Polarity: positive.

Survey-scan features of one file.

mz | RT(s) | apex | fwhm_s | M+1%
463.165 | 179 | 1.9e5 | 2 | 15
377.182 | 179 | 9.7e4 | 2 | 15
214.920 | 181 | 8.7e5 | 1 | 4
84.961 | 181 | 7.5e5 | 1 | -
783.854 | 182 | 1.8e4 | 3 | 79
520.266 | 184 | 2.7e4 | 2 | 82
540.040 | 184 | 2.2e4 | 3 | -
539.790 | 184 | 1.7e4 | 3 | 79
457.178 | 185 | 2.0e4 | 2 | 18
556.990 | 185 | 5.0e4 | 3 | 94
411.171 | 186 | 2.4e4 | 2 | 21
539.298 | 186 | 1.8e4 | 3 | 84
726.341 | 187 | 6.5e4 | 2 | 77
243.206 | 187 | 2.2e4 | 3 | 14
470.760 | 187 | 2.0e4 | 2 | 56
182.189 | 190 | 2.9e4 | 3 | 12
430.242 | 193 | 2.1e4 | 3 | 21
423.171 | 194 | 8.8e4 | 3 | 16
622.348 | 196 | 5.7e4 | 2 | 59
633.338 | 196 | 2.2e4 | 3 | 26
641.319 | 196 | 1.7e4 | 2 | 66
299.109 | 198 | 4.8e4 | 2 | 11
846.170 | 200 | 2.0e4 | 4 | -
830.589 | 200 | 1.7e4 | 3 | -
705.142 | 200 | 3.4e4 | 3 | -
705.310 | 200 | 2.8e4 | 3 | -
846.067 | 200 | 2.4e4 | 4 | -
769.431 | 200 | 2.0e4 | 3 | -
766.780 | 200 | 2.0e4 | 5 | -
845.965 | 200 | 2.4e4 | 3 | -
411.192 | 204 | 7.8e4 | 2 | 17
875.340 | 204 | 6.2e4 | 2 | 22
447.387 | 204 | 2.0e4 | 3 | -
425.189 | 204 | 4.2e6 | 3 | 32
447.171 | 204 | 6.8e5 | 3 | 14
871.349 | 204 | 3.7e5 | 3 | 36
425.396 | 204 | 3.4e5 | 3 | 20
425.561 | 204 | 1.2e5 | 3 | 43
425.665 | 204 | 8.0e4 | 3 | -
426.672 | 204 | 4.9e4 | 2 | -
